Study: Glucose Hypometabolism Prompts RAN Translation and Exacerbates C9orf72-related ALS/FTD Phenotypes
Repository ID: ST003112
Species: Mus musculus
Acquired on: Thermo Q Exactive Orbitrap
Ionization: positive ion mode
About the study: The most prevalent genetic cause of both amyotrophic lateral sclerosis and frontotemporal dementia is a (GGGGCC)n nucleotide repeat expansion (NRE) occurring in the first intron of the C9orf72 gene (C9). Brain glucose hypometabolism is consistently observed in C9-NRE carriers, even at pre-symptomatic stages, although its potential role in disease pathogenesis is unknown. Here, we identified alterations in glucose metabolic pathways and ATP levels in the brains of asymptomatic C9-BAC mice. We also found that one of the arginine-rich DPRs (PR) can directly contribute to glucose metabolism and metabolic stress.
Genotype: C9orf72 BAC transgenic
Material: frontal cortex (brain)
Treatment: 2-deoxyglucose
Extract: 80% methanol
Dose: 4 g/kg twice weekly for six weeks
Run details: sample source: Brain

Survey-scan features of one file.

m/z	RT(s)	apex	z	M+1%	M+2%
174.091	149	3.0e4	-	-	-
344.278	150	9.5e4	-	-	-
196.096	150	8.9e4	-	-	-
131.118	150	3.3e4	-	-	-
299.219	150	3.2e4	-	-	-
343.294	150	2.8e4	-	-	-
186.112	152	6.9e4	-	-	-
151.123	152	3.3e4	-	-	-
294.205	152	3.3e4	-	-	-
152.106	153	1.6e5	-	-	-
261.130	153	1.1e5	-	-	-
426.268	153	5.5e4	-	-	-
210.185	153	4.2e4	-	-	-
272.131	153	4.0e4	-	-	-
140.107	154	1.8e5	-	-	-
154.122	154	1.3e5	-	-	-
198.148	154	1.1e5	-	-	-
164.107	154	8.2e4	-	-	-
272.221	154	4.5e4	-	-	-
300.182	154	3.6e4	-	-	-
238.164	154	3.1e4	-	-	-
145.985	154	2.8e4	-	-	-
192.159	156	4.3e5	1	10	-
100.075	156	2.7e5	-	-	-
228.231	156	1.2e5	-	-	-
234.206	156	4.0e4	-	-	-
254.222	156	2.8e4	-	-	-
86.023	157	2.5e4	-	-	-
331.204	158	1.6e5	1	24	-
306.278	158	1.6e5	1	25	-
382.242	158	4.7e4	-	-	-
83.063	158	4.4e4	-	-	-
248.236	158	3.2e4	-	-	-
641.405	158	2.7e4	-	-	-
239.175	158	2.5e4	-	-	-
100.112	160	5.7e4	-	-	-
106.045	160	4.0e4	-	-	-
134.071	160	3.9e4	-	-	-
128.107	161	2.0e5	-	-	-
166.086	161	8.6e4	-	-	-
137.107	161	8.3e4	-	-	-
106.065	161	6.5e4	-	-	-
255.064	161	5.9e4	-	-	-
256.155	161	3.9e4	-	-	-
328.247	161	2.9e4	-	-	-
217.104	162	4.6e5	1	8	-
218.211	162	1.9e5	1	13	-
338.234	162	1.2e5	-	-	-
316.247	162	6.9e4	-	-	-
177.112	162	4.3e4	-	-	-
492.242	162	3.8e4	-	-	-
204.105	162	3.7e4	-	-	-
272.294	162	3.2e4	-	-	-
145.076	162	3.2e4	-	-	-
187.180	162	2.5e4	-	-	-
138.066	162	2.5e4	-	-	-
183.112	164	1.1e5	-	-	-
123.091	164	8.0e4	-	-	-
126.091	164	6.7e4	-	-	-
684.200	164	2.7e4	-	-	-
178.089	165	1.3e5	-	-	-
130.122	165	5.7e4	-	-	-
186.221	165	5.1e4	-	-	-
94.065	165	3.4e4	-	-	-
185.114	165	2.8e4	-	-	-
181.097	165	2.7e4	-	-	-
125.107	166	4.0e5	1	6	-
172.096	166	1.1e5	-	-	-
170.117	166	8.4e4	-	-	-
279.136	166	6.6e4	-	-	-
149.074	166	4.3e4	-	-	-
157.133	166	4.1e4	-	-	-
239.078	168	3.9e5	-	-	-
181.025	168	1.8e5	-	-	-
133.076	168	1.4e5	-	-	-
183.149	168	1.2e5	-	-	-
246.221	168	8.5e4	-	-	-
156.101	168	7.4e4	-	-	-
234.221	168	6.8e4	-	-	-
317.188	168	5.0e4	-	-	-
244.034	168	3.4e4	-	-	-
185.128	168	3.3e4	-	-	-
314.231	168	3.3e4	-	-	-
122.547	168	3.1e4	-	-	-
338.217	168	2.6e4	-	-	-
336.288	169	7.9e4	-	-	-
448.216	169	3.4e4	-	-	-
189.073	170	9.7e4	-	-	-
139.086	170	9.7e4	-	-	-
110.060	172	1.5e5	-	-	-
173.128	172	5.0e4	-	-	-
182.081	172	2.9e4	-	-	-
228.138	173	2.9e5	1	18	-
134.081	173	1.3e5	-	-	-
279.169	173	1.2e5	-	-	-
290.247	173	5.9e4	-	-	-
227.175	173	5.8e4	-	-	-
376.189	173	5.1e4	-	-	-
280.138	173	4.7e4	-	-	-
214.216	173	4.2e4	-	-	-
